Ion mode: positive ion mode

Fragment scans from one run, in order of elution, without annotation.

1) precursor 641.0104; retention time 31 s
picco 602.0266: 100; picco 517.7979: 80; picco 501.0081: 61; picco 516.9861: 59; picco 468.7829: 55; picco 246.9170: 51; picco 284.9461: 49; picco 374.0220: 49; picco 496.0899: 47; picco 535.4877: 47

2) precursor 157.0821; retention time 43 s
picco 157.0824: 100; picco 97.0291: 13; picco 124.9991: 11; picco 106.9854: 7; picco 112.0095: 7; picco 128.9469: 6; picco 146.0548: 6; picco 139.0359: 6; picco 126.9535: 5; picco 141.1479: 4

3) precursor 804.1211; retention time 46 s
picco 183.0978: 100; picco 644.0132: 22; picco 184.1012: 15; picco 645.0252: 10; picco 271.9243: 7; picco 185.0857: 6; picco 373.9143: 6; picco 459.5132: 5; picco 475.9866: 5; picco 570.8076: 4

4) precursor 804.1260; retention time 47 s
picco 183.0991: 100; picco 184.0996: 21; picco 181.0841: 14; picco 644.0041: 8; picco 716.8685: 6; picco 645.0443: 5; picco 341.0497: 5; picco 642.4974: 5

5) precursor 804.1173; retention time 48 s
picco 183.0987: 100; picco 181.0822: 14; picco 184.1002: 13; picco 165.0908: 7; picco 303.9555: 6; picco 644.0199: 6; picco 185.0797: 5; picco 450.9352: 5; picco 490.9959: 5; picco 315.0392: 4

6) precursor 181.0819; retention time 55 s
picco 181.0822: 100; picco 160.0582: 38; picco 170.9595: 20; picco 165.0998: 18; picco 176.9799: 15; picco 157.9746: 14; picco 125.0599: 14

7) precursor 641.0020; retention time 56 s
picco 640.9962: 100; picco 247.9273: 98; picco 602.0410: 79; picco 622.0495: 75; picco 397.0569: 65; picco 177.0017: 63; picco 637.9464: 62; picco 414.9341: 54; picco 183.9282: 50; picco 225.9691: 50

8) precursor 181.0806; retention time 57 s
picco 181.0837: 100; picco 84.9634: 16; picco 159.9668: 13; picco 122.0940: 11; picco 154.0254: 9; picco 100.0394: 8; picco 128.0319: 8; picco 170.0625: 7; picco 170.9589: 7; picco 115.9770: 6

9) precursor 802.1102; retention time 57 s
picco 183.0970: 100; picco 181.0844: 54; picco 644.0069: 22; picco 182.0877: 8; picco 185.1032: 6; picco 438.0247: 6; picco 440.9364: 6; picco 661.9725: 6; picco 562.0277: 6; picco 383.0933: 5

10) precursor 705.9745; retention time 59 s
picco 644.0116: 100; picco 645.0186: 23; picco 705.9823: 21; picco 646.0180: 13; picco 546.9138: 12; picco 313.0250: 10; picco 644.0676: 10; picco 590.9725: 9; picco 228.9818: 9; picco 173.9625: 9

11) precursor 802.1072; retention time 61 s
picco 181.0827: 100; picco 183.0985: 58; picco 644.0032: 25; picco 594.8875: 8; picco 300.1503: 7; picco 620.5797: 7; picco 243.0536: 7; picco 471.0973: 6; picco 183.0588: 6; picco 172.8983: 6

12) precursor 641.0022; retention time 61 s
picco 640.9993: 100; picco 502.5493: 52; picco 512.9969: 48; picco 602.0010: 39; picco 277.8941: 38; picco 328.9971: 35; picco 331.3016: 35; picco 371.9144: 33; picco 435.9761: 33; picco 530.7757: 29

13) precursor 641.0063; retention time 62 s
picco 447.9955: 100; picco 297.9999: 91; picco 484.0122: 86; picco 460.9797: 83; picco 483.8490: 80; picco 602.0125: 66; picco 367.1217: 63; picco 603.0151: 63; picco 373.9427: 60; picco 472.9741: 60

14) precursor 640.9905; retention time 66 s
picco 602.0217: 100; picco 612.8092: 72; picco 407.9432: 62; picco 363.8676: 49; picco 393.9727: 48; picco 484.5159: 46; picco 570.8293: 46; picco 445.9080: 44; picco 470.8583: 44; picco 290.9297: 43

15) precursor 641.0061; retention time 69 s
picco 602.0189: 100; picco 393.9740: 50; picco 411.4262: 47; picco 267.9330: 46; picco 513.8801: 39; picco 575.4630: 39; picco 330.9067: 33; picco 402.7857: 32; picco 522.0082: 32; picco 391.9654: 31

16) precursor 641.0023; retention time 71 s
picco 640.9995: 100; picco 602.0209: 51; picco 337.0286: 25; picco 333.9501: 23; picco 603.0364: 23; picco 225.9866: 22; picco 313.1648: 21; picco 231.9440: 17; picco 335.9593: 16; picco 502.0001: 16

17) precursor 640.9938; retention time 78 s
picco 641.0004: 100; picco 602.0176: 62; picco 597.0754: 22; picco 179.0408: 19; picco 337.7543: 18; picco 246.8859: 18; picco 582.0414: 18; picco 613.0309: 18; picco 392.4438: 17; picco 613.8051: 16

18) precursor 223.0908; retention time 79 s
picco 223.0943: 100; picco 221.0732: 8; picco 164.1087: 7; picco 184.9637: 6

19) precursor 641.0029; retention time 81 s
picco 641.0089: 100; picco 602.0172: 50; picco 603.0134: 38; picco 379.9455: 32; picco 416.1140: 30; picco 228.9785: 24; picco 526.5793: 24; picco 311.9546: 22; picco 252.9081: 21; picco 300.9811: 21

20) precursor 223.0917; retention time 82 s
picco 223.0914: 100; picco 189.0136: 10; picco 177.0411: 10; picco 186.0041: 8; picco 196.9972: 7; picco 151.1056: 7; picco 117.0539: 6; picco 207.0523: 6; picco 216.9858: 6; picco 205.0812: 5

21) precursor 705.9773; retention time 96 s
picco 644.0098: 100; picco 645.0095: 18; picco 316.0309: 14; picco 282.9971: 12; picco 641.0126: 11; picco 554.9247: 9; picco 317.0030: 9; picco 357.1411: 8; picco 613.7917: 8; picco 623.0283: 8

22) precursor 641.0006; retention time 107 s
picco 602.0211: 100; picco 640.9912: 90; picco 489.0929: 69; picco 571.5009: 32; picco 388.9524: 31; picco 518.0347: 30; picco 608.1055: 27; picco 241.1414: 25; picco 152.9700: 24; picco 430.8885: 24

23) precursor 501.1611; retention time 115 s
picco 501.1551: 100; picco 498.6503: 5; picco 177.0091: 5; picco 317.0879: 4; picco 498.6921: 4; picco 371.9505: 3; picco 419.0815: 3; picco 498.2781: 3; picco 439.9797: 3; picco 112.1143: 3

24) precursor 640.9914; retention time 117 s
picco 602.0237: 100; picco 603.0173: 80; picco 622.0228: 52; picco 360.9571: 44; picco 232.9156: 43; picco 473.1539: 43; picco 310.9407: 41; picco 639.1656: 41; picco 536.5766: 40; picco 266.9143: 36

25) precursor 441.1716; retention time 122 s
picco 441.1729: 100; picco 301.1212: 12; picco 113.0237: 8; picco 243.0835: 7; picco 183.0276: 6; picco 195.0241: 6; picco 238.1307: 6; picco 250.8525: 6; picco 397.1130: 5; picco 249.0867: 5

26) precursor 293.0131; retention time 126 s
picco 293.0101: 100; picco 236.0295: 13; picco 282.0791: 11; picco 257.9770: 8; picco 117.9914: 8; picco 287.0614: 7; picco 251.9963: 7; picco 133.9676: 6; picco 271.0334: 6; picco 194.0825: 6

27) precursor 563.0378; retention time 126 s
picco 293.0115: 100; picco 311.0225: 14; picco 364.9774: 12; picco 393.1009: 11; picco 323.1423: 11; picco 449.0804: 10; picco 339.1143: 9; picco 348.9868: 9; picco 293.1211: 8; picco 499.2388: 8

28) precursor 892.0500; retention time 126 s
picco 622.0306: 100; picco 271.0335: 73; picco 156.0111: 36; picco 272.0314: 11; picco 623.0310: 11; picco 476.0036: 6; picco 293.0090: 6; picco 754.8643: 6; picco 539.0187: 6; picco 391.4712: 5

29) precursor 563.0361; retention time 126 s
picco 293.0151: 100; picco 295.0118: 14; picco 271.0346: 11; picco 311.0231: 11; picco 294.0164: 8; picco 454.0938: 6; picco 326.9946: 6; picco 363.0131: 6; picco 431.6723: 6; picco 313.0069: 5

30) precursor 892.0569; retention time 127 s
picco 622.0287: 100; picco 271.0313: 40; picco 156.0105: 21; picco 623.0222: 12; picco 540.0052: 11; picco 558.0206: 6; picco 289.9454: 5; picco 272.0309: 5; picco 496.9777: 5

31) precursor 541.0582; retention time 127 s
picco 271.0338: 100; picco 156.0100: 34; picco 272.0408: 14; picco 273.0269: 13; picco 229.0031: 7; picco 425.4659: 7; picco 158.0074: 6; picco 271.1128: 5; picco 317.1016: 5; picco 233.1501: 5

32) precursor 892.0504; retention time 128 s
picco 622.0305: 100; picco 271.0323: 39; picco 156.0124: 18; picco 272.0317: 12; picco 623.0224: 8; picco 540.0057: 5

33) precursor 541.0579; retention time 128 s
picco 271.0311: 100; picco 156.0093: 32; picco 272.0290: 10; picco 157.0153: 7; picco 226.9865: 6; picco 343.0843: 4; picco 335.1851: 4

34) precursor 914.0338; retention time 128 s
picco 293.0129: 100; picco 294.0161: 19; picco 311.0128: 10; picco 870.0703: 10; picco 295.9945: 9; picco 336.1034: 9; picco 643.9901: 9; picco 809.6323: 9; picco 117.0676: 9; picco 527.0475: 9

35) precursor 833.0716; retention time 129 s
picco 293.0123: 100; picco 295.0114: 14; picco 563.0355: 10; picco 294.0178: 7; picco 209.0781: 6; picco 567.0746: 5; picco 311.0293: 4; picco 392.0564: 4; picco 565.0475: 4; picco 748.0331: 4

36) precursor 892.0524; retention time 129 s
picco 622.0285: 100; picco 271.0293: 58; picco 156.0112: 21; picco 623.0290: 10; picco 475.9941: 5; picco 291.9371: 5; picco 886.9568: 4; picco 290.9289: 4; picco 413.9736: 4; picco 539.9952: 4

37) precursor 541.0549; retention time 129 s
picco 271.0313: 100; picco 156.0091: 20; picco 272.0314: 12; picco 273.0272: 8; picco 157.0096: 6; picco 108.0418: 4; picco 269.1333: 4

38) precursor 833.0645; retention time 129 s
picco 293.0135: 100; picco 294.0167: 29; picco 563.0428: 10; picco 562.9993: 5; picco 565.0315: 5; picco 418.4528: 4; picco 517.0615: 4; picco 564.0343: 4

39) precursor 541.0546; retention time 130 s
picco 271.0311: 100; picco 156.0094: 33; picco 273.0277: 11; picco 272.0274: 10; picco 230.2359: 5

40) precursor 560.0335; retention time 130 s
picco 293.0123: 100; picco 271.0416: 29; picco 311.0264: 15; picco 156.0121: 11; picco 309.0861: 11; picco 294.0118: 10; picco 345.0074: 9; picco 243.9972: 9; picco 363.0035: 9; picco 542.8336: 9

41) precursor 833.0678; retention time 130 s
picco 293.0144: 100; picco 563.0426: 23; picco 294.0148: 17; picco 295.0086: 16; picco 311.0219: 11; picco 564.0336: 9; picco 453.0089: 8; picco 501.6535: 8; picco 432.9554: 6; picco 312.0091: 6

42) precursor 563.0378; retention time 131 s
picco 293.0130: 100; picco 294.0135: 22; picco 311.0247: 14; picco 295.0133: 9; picco 291.1207: 5; picco 503.9608: 4; picco 244.1086: 4

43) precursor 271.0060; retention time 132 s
picco 156.0102: 100; picco 108.0434: 19; picco 157.0112: 9; picco 92.0479: 6; picco 158.0069: 4

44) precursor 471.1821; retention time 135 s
picco 471.1872: 100; picco 234.0879: 21; picco 469.1762: 19; picco 185.0376: 9; picco 200.0035: 8; picco 341.4188: 7; picco 189.0002: 6; picco 279.0196: 6; picco 450.2441: 6; picco 397.0937: 5

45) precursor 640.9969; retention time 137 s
picco 602.0198: 100; picco 381.1825: 33; picco 439.9668: 31; picco 469.3152: 31; picco 622.0354: 31; picco 226.0135: 28; picco 473.0139: 27; picco 554.0731: 26; picco 580.5897: 26; picco 306.0205: 25

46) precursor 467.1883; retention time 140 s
picco 467.1894: 100; picco 465.1881: 6; picco 184.0740: 5; picco 336.1754: 4; picco 227.0904: 4; picco 427.1109: 4; picco 154.1324: 4; picco 285.0634: 4; picco 153.1266: 4; picco 449.1709: 4

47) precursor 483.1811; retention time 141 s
picco 483.1833: 100; picco 283.1512: 11; picco 197.0143: 11; picco 413.3195: 10; picco 434.9985: 9; picco 299.1492: 8; picco 204.9684: 8; picco 224.0138: 8; picco 164.0244: 7; picco 223.0410: 7

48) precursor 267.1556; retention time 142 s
picco 267.1587: 100; picco 179.0654: 11; picco 191.0985: 11; picco 265.1407: 10; picco 171.1106: 9; picco 223.0899: 9; picco 155.0683: 7; picco 121.0606: 7

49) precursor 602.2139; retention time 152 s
picco 249.1126: 100; picco 95.0651: 21; picco 339.1772: 21; picco 591.2281: 20; picco 322.0407: 16; picco 278.0122: 16; picco 174.0580: 15; picco 189.0921: 15; picco 430.1216: 15; picco 340.1165: 14

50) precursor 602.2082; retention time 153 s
picco 249.1120: 100; picco 558.0234: 32; picco 384.9453: 27; picco 447.1436: 26; picco 255.0339: 24; picco 484.4922: 23; picco 485.9729: 23; picco 149.0630: 22; picco 433.1016: 22; picco 300.1104: 22

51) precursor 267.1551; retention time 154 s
picco 267.1573: 100; picco 249.1088: 10; picco 243.9891: 8; picco 173.0605: 7; picco 177.0055: 6; picco 140.0621: 5; picco 179.0218: 5; picco 170.0740: 5; picco 83.0809: 4; picco 171.0461: 4

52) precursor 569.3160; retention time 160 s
picco 569.3141: 100; picco 375.0971: 4; picco 403.0630: 4; picco 304.0115: 3; picco 353.0923: 3; picco 438.5220: 3; picco 138.0603: 3; picco 290.0005: 3; picco 384.2227: 3; picco 413.0565: 3

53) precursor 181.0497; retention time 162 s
picco 181.0476: 100; picco 159.9673: 14; picco 171.0659: 9; picco 125.0560: 8; picco 79.0529: 6; picco 105.0685: 6; picco 112.9479: 6; picco 99.9421: 5; picco 113.9633: 5; picco 129.9765: 5

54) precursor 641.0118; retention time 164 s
picco 602.0189: 100; picco 540.0092: 57; picco 537.0481: 55; picco 204.9717: 50; picco 451.3827: 50; picco 299.1185: 48; picco 274.0818: 45; picco 540.4821: 45; picco 549.0164: 45; picco 336.9330: 43

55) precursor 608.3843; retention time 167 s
picco 608.3887: 100; picco 591.3626: 50; picco 133.0846: 46; picco 267.1520: 23; picco 512.0143: 20; picco 543.0910: 20; picco 579.2027: 19; picco 177.1129: 17; picco 324.0315: 17; picco 387.2891: 17

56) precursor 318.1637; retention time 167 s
picco 318.1626: 100; picco 181.1201: 12; picco 100.0791: 10; picco 179.0313: 10; picco 260.0981: 10; picco 316.1656: 9; picco 89.0529: 9; picco 221.0725: 8; picco 234.0599: 6; picco 259.2115: 6

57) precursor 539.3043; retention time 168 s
picco 539.3024: 100; picco 181.0525: 22; picco 522.2800: 11; picco 297.1095: 9; picco 458.0809: 9; picco 472.1870: 9; picco 137.0603: 9; picco 294.1483: 9; picco 392.0999: 9; picco 199.0714: 9

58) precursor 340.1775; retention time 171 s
picco 340.1754: 100; picco 338.1786: 12; picco 85.0245: 9; picco 222.0519: 9; picco 316.9923: 8; picco 280.9828: 8; picco 129.0534: 7; picco 319.1476: 7; picco 220.9613: 7; picco 242.9258: 7

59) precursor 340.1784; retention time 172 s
picco 340.1798: 100; picco 299.1159: 12; picco 219.1086: 12; picco 121.0651: 10; picco 206.0905: 10; picco 123.0412: 9; picco 177.0528: 9; picco 98.9733: 8; picco 187.0650: 7; picco 192.1439: 7

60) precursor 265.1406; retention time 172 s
picco 265.1435: 100; picco 234.7736: 14; picco 165.0063: 10; picco 210.0508: 10; picco 125.0959: 9; picco 146.1033: 8; picco 182.9675: 8; picco 210.9889: 8; picco 213.0065: 8; picco 135.0783: 7

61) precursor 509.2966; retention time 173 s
picco 509.2925: 100; picco 167.0326: 15; picco 245.0658: 14; picco 297.9681: 13; picco 137.0580: 12; picco 262.1064: 10; picco 210.9836: 10; picco 380.1346: 10; picco 324.1312: 9; picco 104.9916: 9

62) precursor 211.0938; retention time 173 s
picco 211.0906: 100; picco 79.0517: 12; picco 193.1250: 10; picco 125.9876: 9; picco 209.1080: 9; picco 157.0986: 9; picco 195.1304: 9; picco 139.0546: 8; picco 195.0862: 8; picco 122.0644: 8

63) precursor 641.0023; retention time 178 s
picco 602.0285: 100; picco 640.9995: 89; picco 622.0281: 69; picco 161.0543: 56; picco 500.5522: 56; picco 322.0197: 54; picco 422.1050: 52; picco 583.3295: 51; picco 369.1076: 49; picco 349.1421: 48

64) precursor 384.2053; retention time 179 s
picco 384.2045: 100; picco 382.1977: 15; picco 89.0620: 15; picco 251.9475: 9; picco 247.0744: 8; picco 207.0684: 7; picco 209.1100: 7; picco 211.0628: 7; picco 188.1004: 6; picco 145.0888: 6

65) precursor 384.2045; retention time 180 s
picco 384.2052: 100; picco 382.1893: 8; picco 235.1371: 8; picco 378.9787: 7; picco 382.2373: 7; picco 173.0708: 7; picco 241.0395: 7; picco 151.0920: 6; picco 178.1192: 6; picco 207.0278: 6

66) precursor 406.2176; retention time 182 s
picco 406.2176: 100; picco 403.2046: 7; picco 403.7229: 6; picco 247.0919: 5; picco 310.0267: 5; picco 404.2321: 5; picco 188.0985: 4; picco 317.1954: 4; picco 323.0540: 4; picco 181.0533: 3

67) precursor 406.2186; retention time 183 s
picco 406.2154: 100; picco 342.9633: 10; picco 121.0735: 9; picco 258.0942: 9; picco 365.0158: 7; picco 395.7206: 7; picco 301.0988: 6; picco 210.8940: 6; picco 239.0094: 6; picco 245.0794: 6

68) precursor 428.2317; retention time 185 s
picco 428.2315: 100; picco 333.9961: 11; picco 211.0622: 10; picco 373.9890: 10; picco 236.0104: 9; picco 270.9233: 9; picco 313.0764: 9; picco 188.0992: 8; picco 164.0679: 8; picco 426.2116: 8

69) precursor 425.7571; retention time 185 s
picco 188.1017: 100; picco 417.2517: 80; picco 359.2368: 45; picco 89.0586: 42; picco 161.0654: 41; picco 419.2260: 39; picco 181.0342: 36; picco 259.0742: 35; picco 424.2126: 35; picco 287.1153: 34

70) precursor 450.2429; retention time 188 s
picco 450.2404: 100; picco 447.7400: 14; picco 448.2274: 8; picco 403.0309: 8; picco 188.0986: 5; picco 196.0364: 5; picco 267.1202: 5; picco 207.0501: 5; picco 299.1177: 5; picco 435.2411: 5

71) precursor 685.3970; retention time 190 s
picco 685.4011: 100; picco 116.9821: 14; picco 667.0310: 14; picco 201.0095: 11; picco 480.2241: 11; picco 443.1133: 10; picco 346.1587: 9; picco 622.0300: 9; picco 225.9783: 8; picco 623.0258: 8

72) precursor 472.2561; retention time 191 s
picco 472.2553: 100; picco 469.7761: 12; picco 470.2540: 12; picco 232.1224: 11; picco 227.0326: 8; picco 276.1536: 7; picco 401.0907: 7; picco 195.0505: 7; picco 239.0679: 7; picco 270.0856: 7

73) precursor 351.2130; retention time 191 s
picco 351.2132: 100; picco 318.7159: 17; picco 349.1605: 15; picco 186.0113: 12; picco 153.0010: 12; picco 188.1051: 12; picco 217.1192: 11; picco 244.9547: 11; picco 253.0362: 10; picco 237.0796: 9

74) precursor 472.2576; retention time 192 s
picco 472.2590: 100; picco 469.2436: 34; picco 89.0577: 26; picco 461.2602: 13; picco 212.0440: 11; picco 264.0959: 11; picco 175.0932: 10; picco 321.1361: 10; picco 368.9777: 10; picco 177.0003: 9

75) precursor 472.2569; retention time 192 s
picco 472.2574: 100; picco 134.0873: 9; picco 89.0612: 8; picco 312.1058: 7; picco 188.1052: 7; picco 361.0430: 7; picco 341.0265: 7; picco 469.7578: 7; picco 289.9656: 7; picco 207.9775: 6

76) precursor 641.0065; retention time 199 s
picco 602.0251: 100; picco 638.3504: 58; picco 151.0378: 42; picco 380.1180: 42; picco 641.0065: 42; picco 518.0057: 39; picco 397.1503: 37; picco 543.1494: 37; picco 622.0299: 37; picco 309.1317: 36

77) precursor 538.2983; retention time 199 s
picco 538.2935: 100; picco 535.2867: 24; picco 467.5525: 7; picco 398.9751: 6; picco 365.2410: 6; picco 307.1730: 6; picco 217.0028: 5; picco 322.9809: 5; picco 259.1122: 5; picco 301.1004: 5

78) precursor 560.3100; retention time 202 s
picco 560.3061: 100; picco 557.8343: 16; picco 557.2889: 16; picco 433.0905: 12; picco 164.0553: 9; picco 249.1111: 8; picco 547.1806: 8; picco 340.8969: 8; picco 177.1091: 7; picco 262.8835: 7

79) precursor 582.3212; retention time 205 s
picco 582.3193: 100; picco 579.3189: 23; picco 580.3294: 17; picco 188.1094: 15; picco 129.0690: 12; picco 511.0934: 11; picco 475.1466: 11; picco 199.9777: 11; picco 252.0644: 11; picco 246.0770: 10

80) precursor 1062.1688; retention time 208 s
picco 644.0091: 100; picco 437.8579: 11; picco 642.2284: 10; picco 390.2508: 10; picco 645.0333: 9; picco 643.8502: 9; picco 477.8810: 8; picco 674.3057: 8; picco 437.5313: 8; picco 406.1046: 7

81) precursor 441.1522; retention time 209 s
picco 441.1551: 100; picco 264.1599: 15; picco 408.0269: 13; picco 383.0345: 12; picco 239.1464: 11; picco 381.1993: 11; picco 207.1411: 11; picco 89.0589: 10; picco 166.0890: 10; picco 192.0972: 10

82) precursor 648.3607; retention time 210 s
picco 648.3615: 100; picco 645.0194: 13; picco 645.3698: 11; picco 616.0214: 9; picco 231.0311: 8; picco 494.7888: 8; picco 248.0934: 8; picco 495.0647: 8; picco 232.1258: 8; picco 637.3926: 8

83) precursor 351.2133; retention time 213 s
picco 351.2176: 100; picco 349.2009: 11; picco 183.1014: 10; picco 247.0887: 9; picco 305.2716: 8; picco 303.3786: 8; picco 163.0055: 7; picco 288.7308: 7; picco 332.1612: 7; picco 297.0789: 7

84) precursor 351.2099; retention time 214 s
picco 349.2033: 100; picco 297.1104: 25; picco 291.1044: 24; picco 338.0019: 23; picco 349.1628: 22; picco 168.0144: 20; picco 279.7266: 20; picco 338.9934: 20; picco 315.0221: 19; picco 294.1823: 18

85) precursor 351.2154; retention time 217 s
picco 351.2130: 100; picco 349.1956: 10; picco 237.1245: 8; picco 294.9764: 8; picco 198.0707: 7; picco 165.0966: 7; picco 315.1942: 7; picco 307.9918: 6; picco 338.0024: 6; picco 231.0938: 6

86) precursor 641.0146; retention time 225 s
picco 602.0143: 100; picco 507.0053: 51; picco 175.0221: 41; picco 587.1423: 41; picco 287.9557: 36; picco 152.0528: 35; picco 309.1182: 35; picco 405.2617: 35; picco 153.1014: 34; picco 225.9172: 34

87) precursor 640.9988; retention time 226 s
picco 640.9987: 100; picco 241.1260: 14; picco 540.0062: 13; picco 384.0276: 13; picco 503.0358: 13; picco 315.1909: 12; picco 251.1764: 12; picco 185.0274: 11; picco 440.1547: 11; picco 515.3569: 11

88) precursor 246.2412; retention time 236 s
picco 246.2391: 100; picco 229.2373: 10; picco 237.1020: 8; picco 228.2406: 7; picco 88.0833: 7; picco 175.0716: 7; picco 191.1461: 7; picco 229.1237: 7; picco 223.0081: 6; picco 162.9909: 5

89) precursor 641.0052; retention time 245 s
picco 640.9978: 100; picco 516.7355: 27; picco 292.9086: 21; picco 601.9794: 18; picco 332.6590: 17; picco 417.1506: 17; picco 524.2765: 17; picco 564.1852: 16; picco 275.9475: 16; picco 322.9958: 16

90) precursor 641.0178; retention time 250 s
picco 602.0172: 100; picco 582.0066: 88; picco 238.0943: 78; picco 450.7487: 73; picco 84.0828: 71; picco 221.0805: 71; picco 518.6174: 67; picco 535.9678: 63; picco 353.9283: 61; picco 372.9701: 61

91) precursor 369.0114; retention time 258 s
picco 247.9316: 100; picco 329.7399: 97; picco 351.9567: 97; picco 281.9276: 89; picco 189.0047: 87; picco 338.0051: 87; picco 229.9236: 82; picco 280.9315: 76; picco 269.9677: 74; picco 269.9418: 71

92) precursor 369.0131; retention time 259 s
picco 247.9337: 100; picco 311.1486: 78; picco 233.0770: 69; picco 256.0762: 69; picco 348.7400: 67; picco 269.0481: 65; picco 367.1845: 65; picco 281.1668: 63; picco 248.1362: 61; picco 324.9737: 59

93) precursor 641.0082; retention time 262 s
picco 602.0292: 100; picco 95.0840: 65; picco 433.0901: 60; picco 514.7116: 60; picco 638.3662: 60; picco 177.1044: 56; picco 276.9293: 53; picco 421.0294: 53; picco 472.1723: 53; picco 504.9768: 53

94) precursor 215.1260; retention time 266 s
picco 105.0528: 100; picco 202.1221: 17; picco 161.0862: 9; picco 134.0108: 8; picco 166.0144: 8; picco 180.1481: 8; picco 213.1428: 8; picco 212.1323: 7; picco 151.1069: 6; picco 202.0270: 6

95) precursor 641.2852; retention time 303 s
picco 641.2924: 100; picco 227.1329: 53; picco 263.0818: 52; picco 471.1925: 29; picco 220.0651: 19; picco 353.2006: 18; picco 495.1014: 18; picco 623.3032: 18; picco 117.0907: 17; picco 454.1774: 17

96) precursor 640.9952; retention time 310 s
picco 640.9968: 100; picco 401.2211: 27; picco 449.2349: 21; picco 603.4818: 21; picco 240.9339: 21; picco 220.0689: 20; picco 625.3295: 20; picco 254.0502: 19; picco 341.1240: 19; picco 616.5553: 19

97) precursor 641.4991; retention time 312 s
picco 191.9371: 100; picco 165.0994: 72; picco 307.1526: 72; picco 338.0268: 68; picco 627.6148: 68; picco 439.9787: 64; picco 102.0675: 60; picco 593.0481: 60; picco 405.3102: 57; picco 621.1000: 57

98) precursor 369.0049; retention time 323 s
picco 348.0017: 100; picco 348.9975: 71; picco 318.9917: 61; picco 367.3383: 58; picco 348.2060: 53; picco 348.6797: 52; picco 170.9960: 50; picco 278.2225: 50; picco 239.9872: 44; picco 295.1456: 44

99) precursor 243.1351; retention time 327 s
picco 243.1338: 100; picco 230.1347: 13; picco 136.9265: 12; picco 199.0624: 11; picco 135.0146: 7; picco 156.0325: 7; picco 189.1049: 6

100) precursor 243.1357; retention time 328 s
picco 243.1366: 100; picco 183.0951: 9; picco 170.0295: 7; picco 210.0232: 6; picco 198.1498: 6; picco 215.1244: 6; picco 223.1098: 4

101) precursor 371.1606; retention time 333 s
picco 349.0067: 100; picco 339.0009: 81; picco 348.0067: 69; picco 371.1614: 69; picco 369.2993: 63; picco 360.0047: 60; picco 226.9114: 58; picco 246.9177: 53; picco 318.9932: 48; picco 317.2514: 46

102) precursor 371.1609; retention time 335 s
picco 371.1568: 100; picco 247.9348: 37; picco 250.9261: 20; picco 348.9957: 20; picco 329.1215: 17; picco 355.9525: 17; picco 211.8878: 17; picco 310.9144: 17; picco 297.9950: 16; picco 335.1901: 16

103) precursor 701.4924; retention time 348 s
picco 701.4934: 100; picco 644.0161: 38; picco 699.4378: 13; picco 149.0910: 8; picco 560.4065: 7; picco 683.4782: 7; picco 372.1728: 7; picco 642.4084: 6; picco 645.3923: 6; picco 647.2994: 6

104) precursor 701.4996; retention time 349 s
picco 701.4910: 100; picco 644.0131: 38; picco 699.1806: 10; picco 644.9941: 10; picco 133.0910: 8; picco 564.2747: 7; picco 699.4478: 7; picco 187.0277: 7; picco 629.2039: 7; picco 697.9203: 7

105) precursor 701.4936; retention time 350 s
picco 701.4944: 100; picco 644.0159: 36; picco 341.0385: 12; picco 379.0880: 11; picco 662.4913: 11; picco 447.3314: 11; picco 253.1082: 10; picco 658.0450: 9; picco 371.2815: 9; picco 699.4439: 9

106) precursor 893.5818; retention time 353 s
picco 893.5817: 100; picco 385.1812: 11; picco 779.4781: 9; picco 397.1689: 8; picco 549.2571: 8; picco 587.9708: 8; picco 891.0902: 8; picco 595.3209: 7; picco 890.6312: 7; picco 89.0569: 7

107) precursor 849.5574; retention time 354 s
picco 849.5546: 100; picco 385.1773: 7; picco 735.4294: 7; picco 802.5413: 6; picco 534.5521: 6; picco 682.9834: 6; picco 743.1254: 6; picco 324.9960: 5; picco 465.1003: 5; picco 722.9922: 5

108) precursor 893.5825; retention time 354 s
picco 893.5770: 100; picco 667.3705: 9; picco 582.3491: 9; picco 320.6970: 9; picco 293.2191: 9; picco 871.6503: 9; picco 749.1149: 8; picco 295.1563: 7; picco 325.3134: 7; picco 339.1552: 7

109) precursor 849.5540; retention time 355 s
picco 849.5473: 100; picco 136.9249: 9; picco 512.4831: 7; picco 705.6914: 7; picco 513.2790: 6; picco 820.5409: 6; picco 404.0324: 6; picco 736.5403: 6; picco 133.0847: 5; picco 477.3273: 5

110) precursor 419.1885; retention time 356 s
picco 419.1863: 100; picco 403.8631: 12; picco 155.0668: 10; picco 417.1891: 9; picco 190.0690: 8; picco 238.0405: 8; picco 347.2090: 8; picco 177.9996: 7; picco 229.0554: 7; picco 379.6544: 7

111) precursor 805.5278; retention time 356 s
picco 805.5269: 100; picco 516.6675: 14; picco 148.8954: 11; picco 333.1580: 10; picco 369.1418: 10; picco 644.0110: 10; picco 454.9442: 10; picco 136.9342: 9; picco 373.1561: 9; picco 606.0261: 8

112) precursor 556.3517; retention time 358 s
picco 556.3493: 100; picco 177.1144: 13; picco 133.0878: 11; picco 433.1947: 9; picco 395.6666: 8; picco 413.0095: 8; picco 554.3356: 7; picco 390.1691: 7; picco 543.6779: 7; picco 508.8443: 6

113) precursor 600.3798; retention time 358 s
picco 600.3756: 100; picco 397.2491: 12; picco 133.0809: 11; picco 117.0949: 10; picco 316.8748: 10; picco 505.2738: 10; picco 536.2264: 9; picco 585.4016: 9; picco 107.0511: 8; picco 597.8951: 8

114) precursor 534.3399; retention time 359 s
picco 534.3347: 100; picco 85.0997: 16; picco 436.0092: 14; picco 276.1544: 13; picco 235.7900: 11; picco 283.2121: 11; picco 294.2106: 11; picco 531.3524: 11; picco 532.3776: 11; picco 239.1381: 10

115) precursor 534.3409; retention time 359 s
picco 534.3404: 100; picco 199.1253: 19; picco 531.6259: 10; picco 133.0826: 10; picco 134.0904: 10; picco 136.0716: 9; picco 477.5269: 7; picco 374.0792: 7; picco 102.0684: 7; picco 479.2038: 7

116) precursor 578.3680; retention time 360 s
picco 578.3654: 100; picco 575.8524: 10; picco 575.3522: 7; picco 177.1138: 7; picco 576.3769: 6; picco 89.0585: 6; picco 298.1671: 4; picco 221.1323: 4; picco 239.1648: 4; picco 576.8382: 4

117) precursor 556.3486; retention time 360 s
picco 556.3525: 100; picco 227.1997: 11; picco 553.3394: 8; picco 177.1146: 7; picco 522.1276: 6; picco 415.2054: 6; picco 533.1786: 5; picco 232.1249: 5; picco 544.3051: 5; picco 133.0845: 5

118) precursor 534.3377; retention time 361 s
picco 534.3372: 100; picco 531.3281: 22; picco 177.1166: 16; picco 221.1395: 15; picco 133.0910: 14; picco 445.2477: 13; picco 219.0627: 11; picco 531.8215: 11; picco 232.1288: 10; picco 364.2679: 9
